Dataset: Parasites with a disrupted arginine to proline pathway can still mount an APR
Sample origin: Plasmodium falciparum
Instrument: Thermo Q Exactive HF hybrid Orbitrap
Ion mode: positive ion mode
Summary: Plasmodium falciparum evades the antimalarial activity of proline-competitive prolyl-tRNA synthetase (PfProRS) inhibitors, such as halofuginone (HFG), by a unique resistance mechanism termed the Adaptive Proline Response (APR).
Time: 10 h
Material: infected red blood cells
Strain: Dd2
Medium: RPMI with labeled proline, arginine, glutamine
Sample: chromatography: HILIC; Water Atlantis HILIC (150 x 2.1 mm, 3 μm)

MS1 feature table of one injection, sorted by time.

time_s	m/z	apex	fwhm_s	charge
832	100.076	3.5e6	1	-
832	125.986	1.4e6	2	-
832	199.189	8.1e5	4	-
833	141.000	1.2e6	1	1
833	141.959	1.0e6	1	-
833	84.960	5.6e5	2	-
834	141.000	1.1e6	2	-
834	100.076	3.5e6	2	-
834	187.225	1.5e6	1	-
834	199.189	7.2e5	1	-
834	74.096	9.0e5	4	-
834	144.982	4.8e5	4	-
835	74.096	8.9e5	1	-
835	182.985	7.6e5	7	-
835	279.093	1.7e6	7	-
835	130.159	8.3e5	4	-
835	129.139	6.4e5	2	-
835	118.086	1.2e6	2	-
835	141.959	1.1e6	4	-
836	125.986	1.4e6	2	-
836	167.013	4.9e5	6	-
836	163.133	6.4e5	3	-
836	84.960	6.2e5	2	-
836	100.076	3.4e6	1	-
836	141.000	1.1e6	3	-
836	118.065	7.2e5	2	-
837	216.085	2.0e6	3	-
837	118.065	7.3e5	3	-
838	100.076	3.7e6	3	-
838	125.986	1.4e6	3	-
838	141.958	1.1e6	2	-
838	129.139	4.6e5	2	-
839	199.189	6.4e5	1	1
839	214.084	4.1e5	6	-
839	163.133	6.1e5	4	-
840	118.086	1.2e6	4	-
840	141.959	1.1e6	1	-
840	74.096	9.1e5	6	-
840	130.159	8.4e5	2	-
840	129.139	6.3e5	6	-
